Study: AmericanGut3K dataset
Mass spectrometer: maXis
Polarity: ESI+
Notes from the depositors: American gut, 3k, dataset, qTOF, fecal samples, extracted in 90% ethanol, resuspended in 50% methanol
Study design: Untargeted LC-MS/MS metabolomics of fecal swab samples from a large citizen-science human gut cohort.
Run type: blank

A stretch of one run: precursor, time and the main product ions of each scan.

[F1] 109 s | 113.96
Low, up to 5% | 108.95, 102.73
Mid, 5 to 30% | 100.94
High, over 30% | 113.96, 90.95

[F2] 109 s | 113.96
Low, up to 5% | 108.96, 97.06, 101.94
Mid, 5 to 30% | 100.94
High, over 30% | 113.96, 90.95

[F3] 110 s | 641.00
High, over 30% | 640.98, 622.04, 602.02, 95.05, 603.53, 601.85, 583.64, 344.02, 370.88, 602.17, 599.74, 397.15, 522.74, 551.27, 423.33, 377.80, 325.29, 336.79

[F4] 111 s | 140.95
Low, up to 5% | 141.08, 126.96, 80.95, 116.01, 99.06, 132.94, 118.96
Mid, 5 to 30% | 140.95, 131.98, 115.98, 95.97, 118.94, 96.97, 116.97, 136.96, 111.95
High, over 30% | 97.97, 113.97

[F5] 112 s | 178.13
Low, up to 5% | 118.97, 152.06, 128.95, 102.97, 113.00, 165.96, 150.01, 140.03, 118.93, 137.96
Mid, 5 to 30% | 91.05, 119.05, 166.00, 155.97, 160.01, 108.96
High, over 30% | 178.12

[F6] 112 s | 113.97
Low, up to 5% | 81.12, 108.96, 74.94, 98.90, 95.97, 91.95
Mid, 5 to 30% | 100.94
High, over 30% | 113.96, 90.95

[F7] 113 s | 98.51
Low, up to 5% | 77.50, 86.01, 83.50, 98.63, 88.51, 95.01, 86.97
Mid, 5 to 30% | 89.51, 83.00, 87.50, 90.95, 97.01
High, over 30% | 87.00, 98.51, 78.00, 96.01

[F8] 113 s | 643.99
Low, up to 5% | 562.15, 599.75, 603.94, 271.92, 499.74, 562.02, 342.21, 418.22, 422.81, 558.44, 587.14, 588.65, 455.98, 457.86, 576.69
Mid, 5 to 30% | 641.00, 602.01
High, over 30% | 644.01

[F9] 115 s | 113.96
Low, up to 5% | 99.01, 91.95, 90.00, 95.05, 95.01, 113.74, 113.94
Mid, 5 to 30% | 100.94, 108.96
High, over 30% | 113.96, 90.95

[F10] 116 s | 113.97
Low, up to 5% | 108.96, 91.95, 103.95, 91.00, 114.05, 74.94
Mid, 5 to 30% | 100.94
High, over 30% | 113.96, 90.95

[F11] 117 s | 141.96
Low, up to 5% | 128.94, 96.97, 90.94, 126.98, 106.94, 136.00, 128.04, 89.94, 124.95, 136.95
Mid, 5 to 30% | 141.96, 131.98, 115.98, 118.94, 132.98
High, over 30% | 97.97, 113.96

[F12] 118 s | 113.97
Low, up to 5% | 101.94, 113.94, 81.99, 88.40
Mid, 5 to 30% | 100.94, 108.96
High, over 30% | 113.96, 90.95

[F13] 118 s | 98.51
Mid, 5 to 30% | 87.51, 77.00, 96.01, 90.95, 88.00, 87.34, 77.99, 96.51
High, over 30% | 87.00, 98.51

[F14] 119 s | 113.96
Low, up to 5% | 104.99, 101.54, 114.09, 89.94, 95.05, 90.93, 114.14, 91.95, 113.87
Mid, 5 to 30% | 100.94, 108.96
High, over 30% | 113.96, 90.95

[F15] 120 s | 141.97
Low, up to 5% | 90.95, 115.98, 100.94, 114.97, 131.53, 116.98, 127.97
Mid, 5 to 30% | 118.94, 131.97, 128.94, 126.97
High, over 30% | 97.97, 113.96, 141.96

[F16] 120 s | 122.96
Low, up to 5% | 108.96, 109.94, 94.03, 89.94
Mid, 5 to 30% | 122.96, 90.95, 115.94, 123.06, 81.94, 111.01, 110.94
High, over 30% | 113.96, 99.95

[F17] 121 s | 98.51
Low, up to 5% | 98.47, 84.00, 93.00, 77.00, 88.00, 97.01, 87.51
Mid, 5 to 30% | 96.01, 78.00, 90.95, 96.51, 89.51
High, over 30% | 87.00, 98.51

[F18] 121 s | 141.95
Low, up to 5% | 108.96, 87.99, 130.96, 79.02, 88.93, 138.97, 74.95, 120.02
Mid, 5 to 30% | 141.96, 115.98, 118.94, 136.95, 131.97, 128.94, 90.95, 100.94
High, over 30% | 97.97, 113.96

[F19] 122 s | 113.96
Low, up to 5% | 108.96, 114.09, 102.51, 91.34, 114.07, 92.50, 87.01, 92.95, 101.94
High, over 30% | 113.96, 90.95, 100.94

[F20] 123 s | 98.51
Low, up to 5% | 90.38, 95.01, 84.95
Mid, 5 to 30% | 78.00, 96.01, 97.01, 88.01, 86.01, 78.50, 89.51, 82.99, 87.51, 74.96, 96.53
High, over 30% | 87.00, 98.51

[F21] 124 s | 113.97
Low, up to 5% | 108.96, 94.50, 111.03, 113.92, 90.00, 91.50, 114.09
Mid, 5 to 30% | 100.94
High, over 30% | 113.96, 90.95

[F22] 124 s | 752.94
Mid, 5 to 30% | 711.94, 730.94, 206.97, 712.93, 713.93, 477.98, 539.67, 541.01, 623.88, 632.83, 622.02, 475.99, 747.95, 291.94, 681.19, 396.97
High, over 30% | 729.93, 731.93

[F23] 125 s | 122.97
Low, up to 5% | 81.94
Mid, 5 to 30% | 90.95, 109.94, 100.94, 123.12, 115.94, 117.96, 110.40
High, over 30% | 113.96, 99.95, 122.96

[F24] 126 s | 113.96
Low, up to 5% | 91.95, 91.01
Mid, 5 to 30% | 100.94, 108.96
High, over 30% | 113.96, 90.95

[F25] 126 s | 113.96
Low, up to 5% | 92.50, 87.00, 101.51, 101.94, 85.95, 98.77, 114.22, 91.94, 98.95
Mid, 5 to 30% | 100.94, 108.96
High, over 30% | 113.96, 90.95

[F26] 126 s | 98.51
Mid, 5 to 30% | 88.00, 86.00, 87.51, 90.01, 97.01, 90.95, 87.18, 96.14
High, over 30% | 87.00, 96.01, 98.51, 78.00

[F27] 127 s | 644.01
Low, up to 5% | 368.08, 478.02, 597.02, 331.74
Mid, 5 to 30% | 641.01, 643.91, 602.02, 624.80, 440.70, 347.68, 600.92, 338.81, 461.21, 468.98, 425.66, 576.41, 592.67
High, over 30% | 644.01

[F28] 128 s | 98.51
Low, up to 5% | 84.95, 79.98, 89.51
Mid, 5 to 30% | 78.00, 96.01, 89.00, 75.25, 85.99, 83.00, 97.01, 80.97, 87.50
High, over 30% | 87.00, 98.51

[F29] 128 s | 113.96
Low, up to 5% | 103.02, 108.96, 80.91, 90.97, 93.45, 114.09, 92.69, 89.95, 91.95
Mid, 5 to 30% | 100.94
High, over 30% | 113.96, 90.95

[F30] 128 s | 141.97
Low, up to 5% | 101.18, 126.97, 114.96, 121.51, 140.06, 85.95, 105.94, 106.94, 114.02, 108.96, 98.97
Mid, 5 to 30% | 141.96, 131.98, 128.94, 118.94, 115.98
High, over 30% | 97.97, 113.96

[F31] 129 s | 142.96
Low, up to 5% | 127.98, 90.95, 136.95, 121.97, 130.96
Mid, 5 to 30% | 131.97, 115.98, 98.97, 142.96
High, over 30% | 97.97, 113.96

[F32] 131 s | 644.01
Mid, 5 to 30% | 227.20, 140.68, 564.13, 227.93, 384.74, 354.87, 634.33, 393.80, 477.89, 575.68, 563.66, 579.27, 544.55, 592.64, 632.42, 87.35, 395.49
High, over 30% | 644.01

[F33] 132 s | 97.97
Low, up to 5% | 87.31, 88.60, 98.23
Mid, 5 to 30% | 78.00, 87.50, 86.01, 97.97, 83.00, 90.95, 95.52
High, over 30% | 87.00, 96.01

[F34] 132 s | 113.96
Low, up to 5% | 108.96, 92.95, 99.09, 102.51, 99.01
Mid, 5 to 30% | 100.94
High, over 30% | 113.96, 90.95

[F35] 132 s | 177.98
Low, up to 5% | 135.93, 142.97, 154.94
Mid, 5 to 30% | 84.96, 145.02, 149.96, 91.06, 125.06, 161.99, 150.01, 149.03, 128.95, 126.97, 147.96, 150.09, 174.44
High, over 30% | 178.12, 119.05

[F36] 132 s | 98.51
Low, up to 5% | 89.51, 88.00, 83.00
Mid, 5 to 30% | 96.01, 87.50, 90.95, 86.01, 97.01, 95.01, 74.95, 83.49
High, over 30% | 87.00, 98.51, 78.00

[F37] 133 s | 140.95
Low, up to 5% | 74.95, 113.94, 131.97, 111.97, 111.53, 98.96, 98.97, 102.95, 108.96, 112.96, 96.94
Mid, 5 to 30% | 140.95, 118.94, 115.98, 128.94, 89.94
High, over 30% | 97.97, 113.96

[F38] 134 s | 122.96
Low, up to 5% | 83.06, 110.94, 123.09, 87.95, 100.94, 114.94, 97.93, 106.03, 123.06
Mid, 5 to 30% | 122.96, 109.94, 90.95, 115.94
High, over 30% | 113.96, 99.95

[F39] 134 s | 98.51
Low, up to 5% | 88.00
Mid, 5 to 30% | 77.00, 90.95, 97.01, 87.51, 86.01, 83.09, 90.68
High, over 30% | 98.51, 87.00, 96.01, 78.00

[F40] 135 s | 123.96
Low, up to 5% | 123.96, 101.95, 117.94
Mid, 5 to 30% | 99.95, 100.94, 124.04, 114.96, 109.95, 115.66, 90.95, 115.94, 115.97, 84.96
High, over 30% | 113.96

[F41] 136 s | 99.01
Mid, 5 to 30% | 96.01, 87.51, 99.02, 78.00, 97.01, 90.95, 86.51, 90.00, 83.00, 88.01
High, over 30% | 87.00

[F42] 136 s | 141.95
Low, up to 5% | 113.78, 116.94, 126.97, 98.02, 115.96, 100.95, 117.94, 118.97, 123.96, 98.10
Mid, 5 to 30% | 141.96, 131.97, 115.98, 118.94, 98.97, 136.95
High, over 30% | 97.97, 113.96

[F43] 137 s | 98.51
Low, up to 5% | 78.50, 90.58, 82.50, 77.51, 88.51
Mid, 5 to 30% | 88.01, 97.01, 83.00
High, over 30% | 87.00, 98.51, 96.01, 78.00

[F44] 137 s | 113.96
Low, up to 5% | 103.51, 91.95, 74.94, 102.01, 91.00, 104.96, 114.09, 94.89
Mid, 5 to 30% | 100.94, 108.96
High, over 30% | 113.96, 90.95

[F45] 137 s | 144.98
Low, up to 5% | 144.99
Mid, 5 to 30% | 85.96, 129.97, 122.02, 123.96, 127.97
High, over 30% | 121.97, 131.96

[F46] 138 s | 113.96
Low, up to 5% | 108.96, 91.95, 75.39, 101.52, 89.49, 77.51, 102.50, 81.02, 89.95
Mid, 5 to 30% | 100.94
High, over 30% | 113.96, 90.95

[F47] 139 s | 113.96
Low, up to 5% | 108.96, 103.51, 114.05
Mid, 5 to 30% | 100.94
High, over 30% | 113.96, 90.95

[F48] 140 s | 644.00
Mid, 5 to 30% | 602.02, 502.27, 641.02, 609.33, 228.92, 373.96, 417.18, 367.94, 490.23, 362.23, 570.89, 392.89, 345.95, 465.77, 549.81, 609.10, 438.74
High, over 30% | 644.01

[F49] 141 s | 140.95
Low, up to 5% | 131.96, 95.97, 115.98, 116.97, 84.75, 141.07, 86.98, 95.03, 100.94
Mid, 5 to 30% | 131.97, 140.95, 118.94, 128.94, 90.95, 89.94, 126.97
High, over 30% | 97.97, 113.96

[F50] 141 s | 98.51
Low, up to 5% | 88.00, 88.63, 80.97
Mid, 5 to 30% | 78.00, 97.01, 86.01, 86.96, 85.96, 87.06, 90.95, 95.01, 82.99, 89.51, 79.00
High, over 30% | 87.00, 98.51, 96.01

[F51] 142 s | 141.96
Low, up to 5% | 74.95, 128.95, 101.94, 127.97, 123.08, 88.19, 97.95, 116.97, 125.10, 98.10
Mid, 5 to 30% | 141.96, 118.94, 131.97, 136.95, 115.98
High, over 30% | 97.97, 113.96

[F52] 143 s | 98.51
Low, up to 5% | 84.95
Mid, 5 to 30% | 96.51, 83.00, 95.01, 91.52, 78.00, 97.01, 89.51, 90.50, 80.97
High, over 30% | 87.00, 98.51, 96.01

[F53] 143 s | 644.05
Mid, 5 to 30% | 641.00, 538.43, 603.02, 430.05, 601.68, 568.33, 626.23, 308.49, 511.25, 559.93, 419.68, 541.42, 566.76, 579.12, 596.83, 123.00, 440.65
High, over 30% | 644.02

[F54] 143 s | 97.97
Mid, 5 to 30% | 88.01, 87.51, 89.51, 77.00, 74.96, 84.95, 82.00
High, over 30% | 87.00, 96.01, 78.00, 97.97

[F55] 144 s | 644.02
Low, up to 5% | 581.57, 481.18, 397.22, 577.89, 580.71, 597.96, 207.96, 511.31, 637.99, 641.24, 642.50, 260.13, 235.22, 501.25, 202.90
Mid, 5 to 30% | 641.01, 533.72
High, over 30% | 644.01

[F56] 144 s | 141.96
Low, up to 5% | 115.98, 136.97, 126.97, 100.93, 98.97, 123.31, 92.72
Mid, 5 to 30% | 141.96, 131.97, 118.94, 128.94, 112.95, 127.97
High, over 30% | 97.97, 113.96

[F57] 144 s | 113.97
Low, up to 5% | 108.96, 114.09, 99.01, 98.42, 114.14, 79.31, 85.12, 110.52, 91.02, 91.95
Mid, 5 to 30% | 92.95
High, over 30% | 113.96, 90.95, 100.94

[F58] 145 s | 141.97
Low, up to 5% | 118.97, 128.94, 90.95, 98.97
Mid, 5 to 30% | 118.94, 131.97, 141.96, 115.98
High, over 30% | 97.97, 113.96

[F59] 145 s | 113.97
Low, up to 5% | 108.96, 109.96, 81.00, 90.92, 91.95, 114.06, 74.94, 114.09
Mid, 5 to 30% | 100.94
High, over 30% | 113.96, 90.95

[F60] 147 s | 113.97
Low, up to 5% | 108.96, 110.51, 89.52, 90.74, 114.07, 110.95, 81.00, 93.86
Mid, 5 to 30% | 100.94
High, over 30% | 113.96, 90.95
